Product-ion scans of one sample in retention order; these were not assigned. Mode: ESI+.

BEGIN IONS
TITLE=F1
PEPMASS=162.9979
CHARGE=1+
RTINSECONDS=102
80.9452 9
84.9597 100
102.9702 33
116.9661 37
120.9808 19
134.0125 11
139.9821 84
140.0298 49
143.9967 8
END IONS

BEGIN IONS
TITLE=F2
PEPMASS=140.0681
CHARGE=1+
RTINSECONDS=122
56.9652 34
74.0966 55
88.0230 6
97.0284 34
106.0336 4
113.9634 6
114.0888 5
116.0017 4
116.9646 6
116.9719 5
131.9741 6
140.0681 100
END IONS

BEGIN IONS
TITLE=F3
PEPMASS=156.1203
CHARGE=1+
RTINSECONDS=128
58.0657 7
72.9374 22
77.0419 12
90.9477 8
93.0367 6
105.0731 100
113.9637 30
115.9642 8
131.9743 23
133.1043 30
END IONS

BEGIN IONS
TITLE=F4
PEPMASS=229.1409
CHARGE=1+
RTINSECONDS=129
69.9408 3
76.9897 4
81.0385 3
150.0879 4
157.0125 4
163.9405 6
180.0961 3
210.1674 4
229.1411 100
END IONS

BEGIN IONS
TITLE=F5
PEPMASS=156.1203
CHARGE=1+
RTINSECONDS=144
72.9374 6
77.0419 10
87.0624 4
93.0367 7
105.0730 100
113.9637 10
115.9640 8
121.0680 5
128.0890 6
131.9741 6
133.1043 30
END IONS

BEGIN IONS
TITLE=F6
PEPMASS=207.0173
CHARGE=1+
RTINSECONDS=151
73.0652 6
84.9599 33
102.9705 14
113.9635 5
115.9641 100
124.0871 12
125.9870 5
133.9747 51
143.9970 17
148.0874 12
156.9912 6
165.1137 38
165.9918 5
166.0972 5
184.0018 18
190.0972 6
END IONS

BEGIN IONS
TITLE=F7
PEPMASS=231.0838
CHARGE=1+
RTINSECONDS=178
85.9181 3
118.0438 3
120.9659 3
123.9721 4
148.0867 4
149.0709 4
165.1379 3
165.9626 4
167.9622 6
189.1129 9
214.0964 5
231.0840 100
END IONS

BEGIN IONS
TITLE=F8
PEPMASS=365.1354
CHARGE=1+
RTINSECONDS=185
54.0848 5
74.0589 6
89.0597 9
90.9767 14
129.9875 26
151.0970 9
154.8208 8
343.2543 8
365.1358 100
END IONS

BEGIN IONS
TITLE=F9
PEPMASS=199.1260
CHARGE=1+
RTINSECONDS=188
74.0965 5
90.9766 44
158.1540 14
169.0791 28
181.1155 100
182.1179 6
199.1255 18
END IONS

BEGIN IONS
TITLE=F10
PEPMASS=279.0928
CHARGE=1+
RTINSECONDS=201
90.9768 21
219.0568 33
227.8812 5
234.7403 4
279.0926 100
END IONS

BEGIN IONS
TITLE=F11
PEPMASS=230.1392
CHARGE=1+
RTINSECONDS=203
108.0792 6
118.9492 9
121.9728 8
142.1341 8
148.0869 35
165.9624 16
184.8889 7
189.1133 11
190.0035 7
230.1419 100
END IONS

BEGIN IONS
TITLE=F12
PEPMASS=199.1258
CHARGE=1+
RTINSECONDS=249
90.9766 38
158.1540 18
169.0791 24
181.1154 100
182.1178 7
199.1260 17
END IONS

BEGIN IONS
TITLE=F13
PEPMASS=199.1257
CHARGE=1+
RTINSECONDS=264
74.0966 4
90.9766 35
158.1540 19
169.0791 26
181.1155 100
182.1171 6
199.1262 17
END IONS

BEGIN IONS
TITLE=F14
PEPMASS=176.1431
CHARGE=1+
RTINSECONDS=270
107.9667 7
148.1129 2
176.1432 100
END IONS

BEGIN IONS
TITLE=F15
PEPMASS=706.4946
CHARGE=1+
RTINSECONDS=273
57.0703 6
327.0795 11
383.1419 29
439.2033 46
495.2666 100
496.2669 15
551.3302 41
607.3901 44
608.3912 5
663.4571 22
END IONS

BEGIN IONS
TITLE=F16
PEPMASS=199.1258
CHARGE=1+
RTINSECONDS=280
90.9766 35
158.1540 18
169.0791 24
181.1154 100
182.1175 6
199.1258 17
END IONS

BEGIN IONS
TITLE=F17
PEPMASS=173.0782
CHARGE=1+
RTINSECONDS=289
90.9768 19
130.0611 9
149.9398 6
150.9755 9
173.0785 100
END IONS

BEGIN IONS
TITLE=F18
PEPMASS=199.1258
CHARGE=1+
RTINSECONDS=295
90.9766 31
158.1538 17
169.0791 25
181.1154 100
182.1178 7
199.1262 18
END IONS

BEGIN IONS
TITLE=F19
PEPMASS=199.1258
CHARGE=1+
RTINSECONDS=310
90.9766 27
158.1539 12
169.0791 23
181.1154 100
182.1178 5
199.1261 19
END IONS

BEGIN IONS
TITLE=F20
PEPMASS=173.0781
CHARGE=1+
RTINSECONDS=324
90.9767 20
125.9561 4
130.0609 6
148.9772 7
149.1017 4
149.9407 10
150.9754 21
173.0787 100
END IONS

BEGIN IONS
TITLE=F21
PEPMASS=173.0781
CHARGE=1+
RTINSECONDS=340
77.0984 4
90.9768 22
126.0453 5
130.0615 5
148.9767 10
149.9400 10
150.9753 7
173.0787 100
END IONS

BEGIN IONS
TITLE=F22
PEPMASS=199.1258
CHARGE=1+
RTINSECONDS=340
90.9765 30
158.1539 16
169.0791 24
181.1154 100
182.1184 5
199.1260 18
END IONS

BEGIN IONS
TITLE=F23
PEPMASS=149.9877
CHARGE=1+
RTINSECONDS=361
77.9987 6
86.0064 14
87.0040 100
96.0093 15
98.0132 5
110.0199 16
111.9682 4
113.9636 29
131.9741 20
END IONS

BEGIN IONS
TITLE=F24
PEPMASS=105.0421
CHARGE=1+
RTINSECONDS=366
58.0655 22
60.9580 17
64.0161 100
90.0196 13
105.0448 9
END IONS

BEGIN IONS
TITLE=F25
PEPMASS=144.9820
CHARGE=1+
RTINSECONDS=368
62.9294 15
81.0144 11
90.0195 11
103.9554 8
121.9660 100
144.9820 8
END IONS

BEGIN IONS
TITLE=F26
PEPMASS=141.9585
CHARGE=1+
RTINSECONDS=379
56.9652 8
70.0128 12
79.0180 100
88.0231 69
END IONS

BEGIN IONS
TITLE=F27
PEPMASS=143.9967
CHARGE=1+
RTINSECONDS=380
56.9652 12
70.0128 12
79.0180 100
84.9597 6
88.0231 67
121.9660 16
END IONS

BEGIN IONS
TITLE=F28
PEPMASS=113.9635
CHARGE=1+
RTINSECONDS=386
71.0293 100
72.9373 15
80.0345 39
83.0605 6
90.9475 6
91.0009 9
100.0243 5
END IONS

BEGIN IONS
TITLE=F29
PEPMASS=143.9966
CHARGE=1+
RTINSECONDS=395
56.9652 13
70.0127 11
79.0180 100
84.9597 25
88.0231 81
97.0284 5
102.9701 7
120.0234 5
120.9807 5
121.9661 19
122.0191 9
END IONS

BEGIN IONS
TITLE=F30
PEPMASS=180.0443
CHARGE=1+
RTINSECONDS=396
56.9652 100
70.9422 10
88.9523 5
97.9913 29
111.9683 95
113.9638 19
116.0017 45
116.9721 14
128.9507 16
129.9787 55
131.9746 12
134.0128 21
139.9632 21
139.9809 6
146.9612 17
155.9752 10
157.9737 33
157.9925 41
END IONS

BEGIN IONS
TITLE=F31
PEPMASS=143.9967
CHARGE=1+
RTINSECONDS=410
56.9652 8
70.0128 5
79.0180 45
84.9597 100
88.0231 39
102.9702 29
120.0235 9
120.9808 19
121.9660 12
122.0192 11
END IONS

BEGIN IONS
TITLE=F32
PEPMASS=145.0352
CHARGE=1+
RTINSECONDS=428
84.9598 100
102.9702 32
120.9808 20
121.9661 14
122.0192 22
END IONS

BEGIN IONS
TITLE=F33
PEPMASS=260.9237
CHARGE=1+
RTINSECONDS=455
84.9598 24
237.9083 100
255.9190 25
END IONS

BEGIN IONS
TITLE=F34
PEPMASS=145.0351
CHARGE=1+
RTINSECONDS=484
56.9652 4
62.9293 4
84.9597 100
102.9702 29
120.9808 21
121.9661 28
122.0192 38
END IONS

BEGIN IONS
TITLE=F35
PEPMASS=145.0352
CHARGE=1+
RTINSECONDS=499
56.9652 4
84.9597 100
102.9702 31
120.9808 21
121.9660 19
122.0192 33
END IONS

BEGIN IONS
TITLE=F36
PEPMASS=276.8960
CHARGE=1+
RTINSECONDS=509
50.9388 5
72.9920 6
84.9596 12
90.9767 7
102.8652 7
197.8911 39
215.9015 52
253.8805 100
276.8983 26
END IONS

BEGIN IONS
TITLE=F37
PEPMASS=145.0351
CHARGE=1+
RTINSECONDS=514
84.9597 100
102.9702 30
120.9808 21
121.9661 17
122.0192 31
END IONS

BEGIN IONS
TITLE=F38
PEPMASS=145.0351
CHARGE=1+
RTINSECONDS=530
56.9652 4
84.9598 100
102.9702 30
120.9808 18
121.9661 17
122.0192 40
END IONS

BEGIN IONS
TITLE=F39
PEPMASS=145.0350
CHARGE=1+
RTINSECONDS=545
56.9652 4
84.9598 100
102.9702 29
120.9807 18
121.9660 15
122.0192 39
END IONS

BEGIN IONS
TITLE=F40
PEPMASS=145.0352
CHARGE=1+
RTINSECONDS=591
84.9598 100
102.9702 30
120.9807 22
121.9661 22
122.0192 49
END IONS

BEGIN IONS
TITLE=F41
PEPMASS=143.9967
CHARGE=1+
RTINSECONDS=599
56.9653 13
62.9294 5
70.0128 9
79.0180 100
84.9598 49
88.0232 86
97.0284 5
102.9702 16
120.0237 4
120.9807 11
121.9661 40
122.0192 16
END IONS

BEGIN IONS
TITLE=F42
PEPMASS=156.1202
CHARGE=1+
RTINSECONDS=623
72.9373 10
77.0419 11
90.9476 5
93.0366 8
105.0730 100
113.9636 16
115.9641 11
128.0888 5
131.9742 9
133.1042 28
133.9745 5
END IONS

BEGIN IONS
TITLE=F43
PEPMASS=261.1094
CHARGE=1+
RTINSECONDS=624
52.0624 6
69.1005 7
78.9200 8
90.9766 39
102.8524 8
108.9208 7
155.9750 13
156.9602 10
219.2016 9
259.1634 8
261.1067 100
END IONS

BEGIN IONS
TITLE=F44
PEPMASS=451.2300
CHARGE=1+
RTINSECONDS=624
64.9366 1
64.9778 1
72.0897 1
76.0144 1
90.9764 13
395.1686 3
437.1080 2
451.2300 100
END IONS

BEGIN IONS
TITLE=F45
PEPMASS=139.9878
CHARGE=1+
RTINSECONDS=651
57.9353 4
81.0449 4
95.0604 100
98.0712 12
116.9720 64
139.9881 12
END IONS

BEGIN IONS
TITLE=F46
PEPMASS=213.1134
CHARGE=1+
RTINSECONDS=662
51.9232 3
89.0597 42
133.0859 25
167.1179 7
173.0824 5
187.1221 4
190.0040 5
192.9935 4
195.1220 28
213.1136 100
END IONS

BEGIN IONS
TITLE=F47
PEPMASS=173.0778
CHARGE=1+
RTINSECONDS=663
69.9733 2
70.0208 2
84.0190 2
90.9764 3
104.1043 2
118.0855 2
173.0796 100
END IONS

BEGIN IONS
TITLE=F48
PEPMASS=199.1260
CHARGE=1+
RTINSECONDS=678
90.9766 37
158.1540 15
169.0792 30
181.1155 100
182.1188 6
199.1261 18
END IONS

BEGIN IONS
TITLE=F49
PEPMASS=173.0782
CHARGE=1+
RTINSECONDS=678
69.9176 4
70.9250 3
90.9769 4
100.0244 3
125.9091 3
137.1301 3
173.0787 100
END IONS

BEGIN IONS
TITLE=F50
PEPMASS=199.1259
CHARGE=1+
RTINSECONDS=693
90.9766 33
158.1540 20
169.0790 24
181.1155 100
182.1173 5
199.1258 15
END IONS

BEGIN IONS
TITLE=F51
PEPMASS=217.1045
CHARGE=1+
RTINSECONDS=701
54.9454 3
80.9477 28
90.9767 15
93.8999 3
217.1047 100
END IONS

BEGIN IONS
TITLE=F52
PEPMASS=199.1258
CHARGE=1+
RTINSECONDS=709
74.0965 4
90.9766 29
158.1540 15
169.0790 24
181.1154 100
182.1179 6
199.1260 16
END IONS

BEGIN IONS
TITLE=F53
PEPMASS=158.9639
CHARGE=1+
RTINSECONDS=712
90.9766 100
102.0911 17
END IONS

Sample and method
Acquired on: Q Exactive
Run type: blank
Method: C18 Polar column, Q Exactive, LC-MS/MS
Study: NIST 1950 Serum SRM serial dilution analyzed with Feature Based Molecular Networking
Keywords: Benchmark
